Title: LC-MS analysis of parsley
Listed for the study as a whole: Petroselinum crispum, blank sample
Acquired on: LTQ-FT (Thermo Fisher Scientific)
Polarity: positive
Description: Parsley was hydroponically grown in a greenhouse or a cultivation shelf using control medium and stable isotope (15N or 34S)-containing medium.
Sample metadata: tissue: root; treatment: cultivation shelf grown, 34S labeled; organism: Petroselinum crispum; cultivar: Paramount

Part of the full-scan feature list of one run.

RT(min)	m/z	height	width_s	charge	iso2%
92.42	517.7180	2.8e4	82	-	-
92.42	1124.1206	2.0e4	50	-	-
92.49	362.2322	4.3e4	24	-	-
92.49	675.5192	4.0e4	24	-	-
92.49	614.7419	1.8e4	55	-	-
92.49	643.5834	1.6e4	26	-	-
92.49	684.2013	1.6e4	70	-	-
92.58	675.7445	1.7e4	50	-	-
92.67	243.1740	2.7e4	25	-	-
92.75	386.2324	5.8e4	20	-	-
92.75	345.2061	3.7e4	20	-	-
92.75	303.1953	3.3e4	29	-	-
92.75	561.1961	2.4e4	93	-	-
92.75	750.2024	1.7e4	21	-	-
92.75	748.6436	1.6e4	47	-	-
92.84	690.4409	1.3e4	29	-	-
92.91	619.4066	5.7e4	18	-	-
92.91	518.3342	1.5e4	48	2	-
92.99	633.4258	2.8e4	18	-	-
93.07	617.4306	7.6e4	19	-	-
93.07	614.3124	3.6e4	39	-	-
93.07	967.4126	2.1e4	73	-	-
93.07	652.1612	1.3e4	118	-	-
93.15	688.5020	2.0e4	210	-	-
93.15	1120.6051	2.0e4	39	-	-
93.15	510.3539	1.6e4	27	-	-
93.30	826.4090	5.9e4	45	-	-
93.30	834.6410	2.9e4	59	1	-
93.30	651.4714	2.6e4	15	-	-
93.30	779.4491	2.1e4	17	-	-
93.30	750.2019	1.9e4	24	-	-
93.30	810.5628	1.8e4	20	-	-
93.37	843.0989	2.4e4	61	-	-
93.37	970.6120	1.8e4	62	-	-
93.44	429.1309	1.3e5	29	1	-
93.44	803.3254	4.5e4	16	-	-
93.44	262.1039	1.7e4	16	-	-
93.44	221.0780	1.4e4	20	-	-
93.48	193.0857	1.7e5	24	1	-
93.48	413.1567	1.1e5	24	-	-
93.48	408.2013	3.9e4	20	-	-
93.48	621.4263	1.5e4	41	-	-
93.54	677.0200	1.8e4	124	-	-
93.64	775.4629	2.9e4	21	-	-
93.64	446.3840	2.8e4	33	-	-
93.74	387.2147	5.5e4	23	-	-
93.74	457.2940	5.1e4	30	-	-
93.74	403.1881	4.9e4	23	-	-
93.74	382.2589	3.8e4	26	-	-
93.74	245.1902	3.4e4	23	-	-
93.82	619.4095	7.2e4	33	-	-
93.92	391.2633	3.5e4	22	-	-
93.92	346.2376	1.9e4	22	-	-
93.98	663.3254	5.5e4	30	2	-
93.98	449.2661	4.3e4	196	-	-
93.98	773.4550	1.6e4	85	-	-
94.03	407.1122	2.4e4	15	-	-
94.03	811.4033	1.4e4	38	-	-
94.03	520.4611	1.4e4	102	-	-
94.10	722.5080	1.6e4	34	-	-
94.17	632.3892	2.6e4	27	-	-
94.17	643.5897	1.7e4	31	-	-
94.17	577.1298	1.5e4	48	-	-
94.17	615.7927	1.3e4	40	-	-
94.24	612.6446	1.6e4	31	-	-
94.24	761.5494	1.5e4	111	-	-
94.33	501.3773	4.5e4	19	-	-
94.33	518.0946	1.3e4	41	-	-
94.43	856.4144	3.0e4	23	-	-
94.43	337.2737	2.1e4	182	-	-
94.49	437.1240	2.8e4	15	-	-
94.49	678.4790	2.1e4	35	-	-
94.55	699.4051	2.1e4	36	-	-
94.55	605.4336	2.1e4	45	-	-
94.61	477.1533	3.6e4	18	-	-
94.68	374.2323	4.1e4	18	-	-
94.77	500.3940	4.5e4	39	-	-
94.77	639.4085	1.7e4	38	-	-
94.77	654.5351	1.3e4	37	-	-
94.85	467.3303	8.4e4	19	-	-
94.85	284.2009	4.9e4	28	1	-
94.85	568.3784	3.6e4	19	-	-
94.85	811.4216	1.7e4	55	-	-
94.92	527.3510	8.5e4	19	-	-
94.92	485.3413	3.1e4	23	-	-
94.92	667.5952	2.7e4	33	-	-
94.92	266.1903	2.5e4	19	-	-
94.92	344.2229	2.1e4	20	-	-
94.92	655.3824	1.9e4	38	-	-
95.02	1028.4710	4.2e4	109	-	-
95.02	1029.4493	2.5e4	28	-	-
95.02	1082.5597	1.9e4	43	-	-
95.02	1127.6192	1.9e4	38	-	-
95.02	748.6432	1.8e4	28	-	-
95.02	643.5894	1.5e4	43	-	-
95.08	391.2632	1.1e5	30	1	-
95.08	431.2556	5.8e4	30	-	-
95.08	505.3152	4.5e4	19	-	-
95.08	447.2302	3.6e4	24	-	-
95.08	373.2524	3.1e4	25	-	-
95.08	409.2755	2.9e4	24	-	-
95.08	1073.8487	1.7e4	50	-	-
95.08	610.5650	1.3e4	43	-	-
95.16	454.2935	7.8e4	19	-	-
95.16	318.2060	3.2e4	52	-	-
95.24	611.3584	2.1e4	43	-	-
95.24	453.2642	1.9e4	25	-	-
95.34	355.1538	6.2e4	25	-	-
95.34	964.8266	3.5e4	206	-	-
95.34	359.2215	3.4e4	37	-	-
95.34	287.0913	3.4e4	20	-	-
95.34	590.4286	1.6e4	29	-	-
95.34	705.5255	1.6e4	56	-	-
95.42	507.1654	3.6e4	24	-	-
95.42	393.2040	2.6e4	24	-	-
95.42	520.7144	1.8e4	70	-	-
95.49	519.2120	2.5e4	31	-	-
95.49	632.3860	1.7e4	28	-	-
95.49	999.7781	1.6e4	82	-	-
95.57	285.1847	1.4e5	21	1	-
95.57	205.1949	5.1e4	35	-	-
95.57	527.3511	3.6e4	21	-	-
95.57	856.4194	3.0e4	41	-	-
95.57	243.1740	3.0e4	21	-	-
95.57	1029.4635	2.4e4	66	-	-
95.57	563.8334	2.0e4	241	-	-
95.64	1073.8301	1.8e4	74	-	-
95.71	826.5106	2.8e4	17	-	-
95.71	549.2860	2.5e4	25	-	-
95.71	560.3223	2.2e4	173	-	-
95.71	820.6105	1.7e4	30	-	-
95.78	761.4382	3.6e4	30	-	-
95.78	584.3227	3.1e4	44	-	-
95.78	481.1345	1.4e4	59	-	-
95.85	729.4589	3.0e4	21	-	-
95.85	562.0741	1.9e4	100	-	-
95.92	613.1857	3.4e4	77	-	-
95.92	537.3324	3.3e4	30	-	-
95.92	561.1991	2.5e4	38	-	-
95.92	338.2320	2.4e4	21	-	-
95.99	705.5343	1.8e4	38	-	-
95.99	507.3280	1.7e4	29	-	-
96.06	675.7525	1.8e4	73	-	-
96.13	555.4600	2.3e4	38	-	-
96.13	576.5046	1.8e4	112	-	-
96.13	593.1577	1.6e4	157	-	-
96.19	394.9200	1.7e4	33	-	-
96.26	330.2433	1.5e4	14	-	-
96.32	328.2741	4.2e4	475	-	-
96.32	654.5377	1.6e4	59	-	-
96.38	326.2112	1.4e5	34	1	-
96.38	467.3303	3.6e4	13	-	-
96.38	665.4273	3.0e4	18	-	-
96.38	843.0959	2.9e4	109	-	-
96.38	527.3520	2.9e4	13	-	-
96.38	561.1956	2.6e4	48	-	-
96.38	413.1968	2.1e4	17	-	-
96.38	641.5618	1.9e4	30	-	-
96.38	225.1636	1.8e4	30	-	-
96.38	1122.3656	1.5e4	48	-	-
96.38	666.4135	1.3e4	13	-	-
96.43	485.3418	5.9e4	26	1	-
96.43	284.2007	3.2e4	36	-	-
96.43	1124.1090	2.2e4	25	-	-
96.43	578.1280	1.5e4	51	-	-
96.48	562.9524	3.2e4	263	-	-
96.48	237.1844	2.0e4	22	-	-
96.48	663.4551	1.8e4	13	-	-
96.48	1040.6294	1.7e4	26	-	-
96.48	518.0896	1.4e4	29	-	-
96.48	516.9744	1.4e4	34	-	-
96.48	560.7619	1.3e4	46	-	-
96.63	259.1693	4.9e4	23	-	-
96.63	193.0860	2.3e4	26	-	-
96.63	429.1306	2.2e4	19	-	-
96.63	665.4195	2.0e4	41	-	-
96.63	1082.5668	1.8e4	46	-	-
96.70	292.2267	2.1e4	46	-	-
96.79	677.0254	2.3e4	58	-	-
96.79	359.2609	1.3e4	29	-	-
96.87	378.2429	2.9e4	25	-	-
96.87	371.1000	1.8e4	74	-	-
96.87	677.5003	1.7e4	36	-	-
96.95	953.8456	3.7e4	47	-	-
96.95	531.3328	2.5e4	19	-	-
96.95	846.0822	1.6e4	47	-	-
96.95	668.6086	1.6e4	53	-	-
97.02	612.1828	1.3e5	50	1	-
97.02	780.4074	1.1e5	20	-	-
97.02	666.6030	9.2e4	35	-	-
97.02	704.5229	5.4e4	245	1	-
97.02	355.0696	5.1e4	53	1	-
97.02	331.2264	4.9e4	25	-	-
97.02	517.7177	3.8e4	278	-	-
97.02	577.1267	3.5e4	54	-	-
97.02	651.1552	3.2e4	305	-	-
97.02	624.1989	3.2e4	44	-	-
97.02	631.1155	2.9e4	24	-	-
97.02	644.5895	2.8e4	43	-	-
97.02	578.1209	1.8e4	30	-	-
